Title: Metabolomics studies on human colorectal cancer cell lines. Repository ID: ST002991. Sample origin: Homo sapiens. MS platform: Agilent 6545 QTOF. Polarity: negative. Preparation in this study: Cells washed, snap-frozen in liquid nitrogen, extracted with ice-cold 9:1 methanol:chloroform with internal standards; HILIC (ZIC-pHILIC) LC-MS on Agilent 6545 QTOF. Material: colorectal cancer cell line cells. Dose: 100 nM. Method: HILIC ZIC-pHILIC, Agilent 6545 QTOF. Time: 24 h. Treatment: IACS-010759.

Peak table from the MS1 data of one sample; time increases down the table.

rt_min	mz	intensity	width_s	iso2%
27.87	426.100	2.5e3	16	-
27.89	189.047	2.9e3	26	-
27.90	233.020	6.5e3	139	-
27.92	412.115	3.2e3	7	-
27.94	326.030	4.5e3	5	-
27.94	337.898	2.4e3	35	-
27.94	329.115	2.2e3	50	-
27.95	436.109	5.0e3	7	-
27.96	306.097	2.3e3	26	-
27.99	325.540	2.5e3	21	-
28.00	189.047	2.5e3	9	-
28.00	128.035	2.2e3	15	-
28.01	189.031	5.3e3	83	-
28.04	196.920	2.2e3	21	-
28.05	240.142	3.9e3	74	-
28.09	196.907	3.6e3	6	-
28.09	486.901	3.2e3	7	-
28.10	120.053	5.1e3	7	-
28.11	258.940	4.3e3	71	-
28.11	312.904	2.2e3	18	-
28.12	417.095	1.1e4	6	-
28.12	288.948	5.3e3	68	-
28.13	325.539	2.5e3	23	-
28.16	412.113	2.7e3	5	-
28.17	436.108	3.6e3	10	-
28.19	174.971	7.7e3	5	-
28.19	102.056	2.3e3	35	-
28.20	188.092	3.8e3	55	-
28.24	96.990	4.6e3	5	-
28.24	189.047	2.2e3	10	-
28.25	239.157	8.5e3	141	-
28.25	326.035	5.1e3	30	-
28.26	233.039	2.8e3	10	-
28.30	138.936	2.8e3	20	-
28.31	78.978	3.3e3	26	-
28.34	326.032	4.4e3	40	-
28.35	418.098	2.7e3	7	-
28.36	234.939	5.0e3	24	-
28.44	138.939	2.8e3	7	-
28.46	312.901	3.3e3	26	-
28.47	337.898	2.2e3	24	-
28.49	370.890	2.7e3	19	-
28.51	156.946	1.1e4	46	-
28.52	417.095	1.0e4	7	-
28.53	137.936	4.0e3	43	-
28.53	169.098	2.6e3	18	-
28.54	196.920	2.7e3	29	-
28.56	294.892	4.9e3	50	-
28.56	274.899	2.6e3	8	-
28.60	155.962	7.8e3	42	-
28.61	96.991	4.7e3	7	-
28.61	138.937	3.2e3	20	-
28.63	166.070	2.7e3	81	-
28.67	312.899	2.2e3	6	-
28.69	238.145	2.2e3	7	-
28.72	417.095	1.0e4	14	-
28.72	262.144	3.0e3	50	-
28.72	260.129	2.9e3	9	-
28.73	116.941	9.0e3	5	-
28.73	93.034	8.8e3	3	-
28.73	61.989	5.3e3	7	-
28.73	268.162	5.2e3	4	-
28.73	99.926	4.7e3	7	-
28.73	93.047	4.2e3	3	-
28.73	439.977	3.8e3	3	-
28.73	224.172	3.7e3	7	-
28.73	335.043	3.6e3	5	-
28.73	190.997	2.7e3	2	-
28.73	99.938	2.5e3	3	-
28.74	240.160	1.0e4	8	-
28.74	208.934	1.0e4	3	-
28.74	467.138	9.8e3	5	-
28.74	238.996	9.7e3	5	-
28.74	361.999	9.5e3	4	-
28.74	350.859	8.9e3	4	-
28.74	294.982	8.8e3	5	-
28.74	388.967	8.7e3	5	-
28.74	223.188	8.3e3	5	-
28.74	267.179	8.2e3	4	-
28.74	441.125	7.8e3	4	-
28.74	286.911	7.7e3	4	-
28.74	188.997	7.6e3	5	-
28.74	176.911	7.5e3	3	-
28.74	192.911	7.4e3	4	-
28.74	244.985	7.4e3	6	-
28.74	293.196	7.0e3	7	-
28.74	131.006	6.6e3	5	-
28.74	272.979	5.6e3	5	-
28.74	178.994	5.1e3	5	-
28.74	199.006	5.0e3	7	-
28.74	388.989	4.9e3	5	-
28.74	350.880	4.8e3	6	-
28.74	240.178	4.6e3	7	-
28.74	208.951	4.5e3	4	-
28.74	313.930	4.4e3	11	-
28.74	200.985	4.3e3	5	-
28.74	426.079	4.1e3	11	-
28.74	172.007	4.1e3	3	-
28.74	210.930	4.1e3	3	-
28.74	414.124	4.0e3	6	-
